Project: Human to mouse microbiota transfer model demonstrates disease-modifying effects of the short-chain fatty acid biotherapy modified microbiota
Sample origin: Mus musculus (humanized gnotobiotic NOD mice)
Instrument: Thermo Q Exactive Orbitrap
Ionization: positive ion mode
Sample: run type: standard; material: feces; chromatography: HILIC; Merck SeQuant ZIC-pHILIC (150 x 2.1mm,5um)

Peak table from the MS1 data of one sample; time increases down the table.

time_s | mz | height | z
100 | 103.087 | 3.3e5 | -
100 | 128.082 | 1.1e5 | -
111 | 340.294 | 1.5e5 | -
116 | 103.087 | 2.3e5 | -
116 | 85.076 | 1.2e5 | -
118 | 88.076 | 2.6e5 | -
124 | 100.112 | 1.4e5 | -
126 | 103.087 | 3.7e5 | -
132 | 340.328 | 1.1e5 | -
138 | 103.087 | 2.6e5 | -
149 | 98.071 | 6.3e5 | -
149 | 101.071 | 3.7e5 | -
149 | 113.071 | 3.0e5 | -
149 | 140.082 | 2.6e5 | -
149 | 117.066 | 1.7e5 | -
149 | 110.072 | 1.6e5 | -
149 | 99.055 | 1.3e5 | -
149 | 126.066 | 1.3e5 | -
149 | 137.082 | 1.3e5 | -
149 | 156.077 | 1.2e5 | -
149 | 154.098 | 1.1e5 | -
149 | 143.082 | 1.1e5 | -
149 | 97.076 | 1.0e5 | -
149 | 125.082 | 9.6e4 | -
149 | 115.087 | 9.0e4 | -
158 | 343.307 | 1.2e5 | -
164 | 150.113 | 5.5e5 | 1
171 | 340.316 | 1.0e5 | -
174 | 100.112 | 1.4e5 | -
179 | 340.294 | 1.1e5 | -
187 | 140.082 | 2.4e5 | -
187 | 850.251 | 1.4e5 | -
187 | 389.254 | 1.1e5 | -
188 | 702.214 | 2.0e5 | -
188 | 630.194 | 1.8e5 | -
189 | 776.233 | 1.7e5 | 1
189 | 519.276 | 1.1e5 | -
189 | 467.145 | 9.4e4 | -
190 | 610.185 | 2.7e5 | -
190 | 494.173 | 1.4e5 | -
190 | 924.272 | 1.2e5 | -
191 | 628.195 | 4.3e5 | -
191 | 103.087 | 3.5e5 | -
191 | 611.186 | 1.8e5 | -
191 | 110.072 | 1.6e5 | -
191 | 704.213 | 1.6e5 | -
191 | 703.215 | 1.4e5 | -
191 | 449.118 | 1.3e5 | -
191 | 851.251 | 1.1e5 | 1
192 | 478.179 | 1.6e5 | -
193 | 466.146 | 5.9e5 | -
193 | 429.089 | 4.2e5 | 1
193 | 419.316 | 4.2e5 | -
193 | 447.348 | 3.7e5 | -
193 | 540.164 | 2.2e5 | -
193 | 370.123 | 9.9e4 | -
193 | 460.295 | 1.4e5 | -
193 | 372.247 | 1.0e5 | -
194 | 629.196 | 2.2e5 | -
194 | 357.216 | 1.3e5 | -
194 | 341.017 | 1.0e5 | -
195 | 387.133 | 3.9e5 | 1
195 | 371.316 | 1.7e5 | -
195 | 663.454 | 1.5e5 | 1
195 | 433.333 | 1.1e5 | -
195 | 227.139 | 9.5e4 | -
195 | 370.234 | 9.2e4 | -
196 | 404.160 | 4.7e5 | -
196 | 357.337 | 2.5e5 | -
196 | 429.374 | 2.0e5 | -
196 | 413.267 | 1.3e5 | -
196 | 448.351 | 1.2e5 | -
196 | 722.506 | 9.3e4 | -
197 | 339.328 | 1.4e5 | -
197 | 502.249 | 1.3e5 | -
197 | 351.345 | 1.1e5 | -
198 | 354.134 | 2.8e5 | -
198 | 420.333 | 2.6e5 | -
198 | 484.255 | 2.2e5 | 1
198 | 390.338 | 2.0e5 | -
198 | 232.076 | 1.5e5 | -
198 | 311.127 | 1.5e5 | -
198 | 506.154 | 1.1e5 | -
198 | 678.479 | 9.1e4 | -
198 | 548.348 | 9.0e4 | -
199 | 482.156 | 6.7e5 | 1
199 | 149.045 | 4.1e5 | -
199 | 366.373 | 3.8e5 | -
199 | 403.233 | 2.3e5 | 1
199 | 403.128 | 1.9e5 | -
199 | 405.161 | 1.8e5 | -
199 | 283.300 | 1.6e5 | -
199 | 340.328 | 1.2e5 | -
199 | 128.082 | 1.2e5 | -
199 | 400.174 | 1.1e5 | -
199 | 220.178 | 1.0e5 | -
200 | 355.070 | 5.4e5 | 1
200 | 167.056 | 3.9e5 | -
200 | 250.087 | 3.0e5 | -
200 | 369.123 | 2.4e5 | -
